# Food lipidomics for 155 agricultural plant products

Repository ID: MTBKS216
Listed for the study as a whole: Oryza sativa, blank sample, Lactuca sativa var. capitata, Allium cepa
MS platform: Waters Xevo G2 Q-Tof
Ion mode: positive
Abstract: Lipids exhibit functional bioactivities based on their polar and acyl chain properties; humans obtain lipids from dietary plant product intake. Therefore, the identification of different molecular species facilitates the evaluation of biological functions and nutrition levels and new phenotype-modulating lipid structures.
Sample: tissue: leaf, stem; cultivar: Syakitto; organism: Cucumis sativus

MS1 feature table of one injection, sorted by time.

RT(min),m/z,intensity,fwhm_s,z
8.18,410.397,4.6e2,6,-
8.18,695.469,4.4e2,7,-
8.19,1023.878,1.3e3,6,-
8.19,1090.828,6.8e2,7,-
8.19,976.872,5.4e2,6,-
8.19,1091.817,4.3e2,3,-
8.19,338.340,3.8e2,5,-
8.20,967.821,1.2e3,3,-
8.20,917.792,8.4e2,4,-
8.20,794.723,8.0e2,4,-
8.20,895.542,7.0e2,3,-
8.20,890.050,5.8e2,8,2
8.20,861.769,5.5e2,8,-
8.20,1064.933,5.3e2,4,-
8.20,710.661,4.5e2,5,-
8.20,671.463,3.5e2,3,-
8.21,1023.892,1.4e3,6,-
8.21,708.662,1.2e3,4,-
8.21,757.544,5.3e2,5,-
8.21,151.119,4.4e2,7,-
8.22,962.829,1.4e3,5,1
8.22,851.708,1.3e3,5,-
8.22,852.713,1.3e3,4,-
8.22,850.780,7.0e2,7,-
8.22,860.770,6.0e2,3,-
8.22,149.028,5.9e2,3,-
8.22,892.534,5.7e2,15,-
8.22,780.542,4.6e2,6,-
8.22,920.786,4.2e2,6,-
8.23,710.481,7.0e2,6,-
8.23,715.501,5.2e2,8,-
8.23,693.446,3.9e2,8,-
8.23,1542.195,3.7e2,8,-
8.25,893.540,1.4e3,9,-
8.25,810.734,6.1e2,6,-
8.25,183.154,5.3e2,7,-
8.25,870.760,3.8e2,4,-
8.26,988.854,1.0e3,6,1
8.26,942.844,5.8e2,10,-
8.26,886.773,5.6e2,6,-
8.26,695.452,5.2e2,5,-
8.26,705.644,4.8e2,7,-
8.28,147.933,1.2e3,55,-
8.28,901.797,1.0e3,5,1
8.28,942.809,8.0e2,7,1
8.28,1064.904,5.5e2,3,-
8.29,808.734,6.5e2,4,-
8.29,878.723,4.9e2,4,-
8.29,301.217,4.6e2,2,-
8.30,714.506,6.4e2,4,-
8.30,129.105,6.4e2,7,-
8.30,155.118,6.2e2,5,-
8.30,916.851,4.4e2,5,-
8.31,409.382,9.1e2,5,-
8.31,690.517,7.7e2,2,-
8.31,790.774,1.4e3,4,-
8.31,410.388,5.0e2,3,-
8.32,538.433,1.0e3,2,-
8.32,767.651,7.1e2,3,-
8.32,835.755,5.7e2,6,-
8.32,158.155,4.5e2,6,-
8.32,929.813,3.7e2,5,-
8.33,188.958,7.9e2,7,-
8.33,925.831,7.7e2,2,-
8.33,171.149,5.4e2,5,-
8.33,790.790,5.3e2,4,-
8.33,142.126,4.2e2,6,-
8.33,1036.888,3.5e2,3,-
8.33,872.579,1.5e3,22,1
8.33,913.820,1.1e3,1,-
8.33,778.538,6.8e2,3,-
8.33,912.819,4.4e2,5,-
8.33,1542.152,4.2e2,4,-
8.33,671.571,3.6e2,5,-
8.34,834.752,1.1e3,5,-
8.34,838.780,7.4e2,3,-
8.34,538.443,6.7e2,9,-
8.34,824.763,5.8e2,2,-
8.34,689.495,5.7e2,5,-
8.34,695.451,5.3e2,2,-
8.34,927.846,5.3e2,2,-
8.34,705.622,4.1e2,2,-
8.34,673.624,1.0e3,4,-
8.34,756.543,1.0e3,2,-
8.34,837.760,8.0e2,5,-
8.34,766.655,6.3e2,4,-
8.34,849.768,5.8e2,1,-
8.34,139.124,5.7e2,5,-
8.34,912.799,5.4e2,2,-
8.34,968.816,5.4e2,9,-
8.34,907.512,4.4e2,4,-
8.35,690.505,1.3e3,8,-
8.35,924.848,9.5e2,6,-
8.35,901.763,5.4e2,1,-
8.35,797.742,1.5e3,7,1
8.35,792.572,6.9e2,2,-
8.35,993.845,6.4e2,6,-
8.35,836.762,5.1e2,3,-
8.35,1034.901,4.1e2,3,-
8.35,213.186,4.0e2,1,-
